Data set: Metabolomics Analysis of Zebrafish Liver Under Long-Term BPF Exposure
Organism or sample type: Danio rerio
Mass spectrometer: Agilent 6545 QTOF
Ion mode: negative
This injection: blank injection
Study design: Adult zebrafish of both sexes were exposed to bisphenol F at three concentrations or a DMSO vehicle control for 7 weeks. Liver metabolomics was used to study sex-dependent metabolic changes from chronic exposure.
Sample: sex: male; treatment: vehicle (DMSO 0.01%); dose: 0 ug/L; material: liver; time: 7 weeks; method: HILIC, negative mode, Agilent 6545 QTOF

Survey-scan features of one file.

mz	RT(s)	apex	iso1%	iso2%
281.0	31	2.8e2	-	-
238.1	48	2.5e2	-	-
93.0	49	2.7e2	-	-
768.4	68	2.8e2	-	-
138.0	82	2.4e2	-	-
232.9	99	2.7e2	-	-
883.5	102	2.5e2	-	-
173.0	125	2.6e2	-	-
338.9	126	2.8e2	-	-
470.0	146	2.4e2	-	-
313.9	162	2.6e2	-	-
485.1	168	2.6e2	-	-
93.0	184	2.6e2	-	-
150.0	185	2.7e2	-	-
171.1	191	2.7e2	-	-
339.2	193	2.7e2	-	-
338.9	205	2.8e2	-	-
85.0	213	2.7e2	-	-
210.9	213	2.6e2	-	-
339.2	214	2.6e2	-	-
85.0	237	2.8e2	-	-
256.2	238	2.5e2	-	-
297.2	266	2.8e2	-	-
115.0	272	2.8e2	-	-
105.9	280	2.8e2	-	-
101.1	294	2.8e2	-	-
101.1	316	2.8e2	-	-
105.9	316	2.7e2	-	-
411.1	320	2.3e2	-	-
256.2	325	2.8e2	-	-
325.2	332	2.6e2	-	-
195.9	333	2.8e2	-	-
311.0	348	2.8e2	-	-
560.9	381	2.6e2	-	-
85.0	386	2.5e2	-	-
664.1	400	2.7e2	-	-
123.0	409	2.4e2	-	-
560.9	426	2.4e2	-	-
157.1	444	2.6e2	-	-
385.0	448	2.8e2	-	-
